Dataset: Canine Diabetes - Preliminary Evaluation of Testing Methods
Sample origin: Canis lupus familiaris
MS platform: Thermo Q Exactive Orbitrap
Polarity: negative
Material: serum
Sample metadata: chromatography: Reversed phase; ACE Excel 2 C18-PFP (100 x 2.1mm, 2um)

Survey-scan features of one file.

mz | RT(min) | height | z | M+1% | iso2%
167.1295 | 9.68 | 1.6e5 | - | - | -
189.1132 | 9.68 | 8.4e4 | 1 | 13 | -
227.0904 | 9.68 | 6.5e4 | - | - | -
102.9488 | 9.68 | 5.5e4 | - | - | -
237.1131 | 9.70 | 1.3e5 | - | - | -
205.0539 | 9.71 | 1.5e5 | 1 | 12 | -
257.1395 | 9.73 | 5.8e4 | - | - | -
313.0364 | 9.74 | 1.9e5 | 1 | 13 | -
171.1027 | 9.74 | 1.1e5 | 1 | 12 | -
119.9470 | 9.74 | 1.0e5 | - | - | -
236.0961 | 9.74 | 5.3e4 | - | - | -
128.9598 | 9.74 | 4.5e4 | - | - | -
244.0408 | 9.74 | 3.3e4 | - | - | -
303.0076 | 9.74 | 3.3e4 | - | - | -
183.0663 | 9.76 | 7.3e4 | - | - | -
393.1947 | 9.76 | 6.1e4 | - | - | -
498.2894 | 9.77 | 1.9e5 | 1 | 34 | -
273.1343 | 9.79 | 4.9e4 | - | - | -
245.1393 | 9.80 | 3.7e4 | - | - | -
272.0961 | 9.80 | 3.2e4 | - | - | -
512.2685 | 9.82 | 2.6e5 | 1 | 29 | -
243.0331 | 9.82 | 1.0e5 | - | - | -
127.0765 | 9.82 | 3.8e4 | - | - | -
343.0855 | 9.83 | 1.7e5 | 1 | 20 | -
129.9758 | 9.83 | 1.4e5 | - | - | -
411.2387 | 9.83 | 9.5e4 | - | - | -
126.9050 | 9.83 | 5.8e4 | - | - | -
350.6726 | 9.83 | 4.7e4 | 2 | 44 | -
223.0951 | 9.85 | 1.6e5 | - | - | -
307.0315 | 9.86 | 1.3e5 | 1 | 17 | -
98.0245 | 9.86 | 8.3e4 | - | - | -
152.0466 | 9.86 | 8.0e4 | - | - | -
159.0672 | 9.86 | 3.2e4 | - | - | -
397.1786 | 9.88 | 2.8e5 | - | - | -
247.0103 | 9.88 | 5.1e4 | - | - | -
214.1448 | 9.89 | 1.0e5 | - | - | -
215.0386 | 9.89 | 7.8e4 | - | - | -
234.0770 | 9.89 | 3.6e4 | - | - | -
189.9315 | 9.89 | 3.4e4 | - | - | -
168.0427 | 9.90 | 4.2e5 | - | - | -
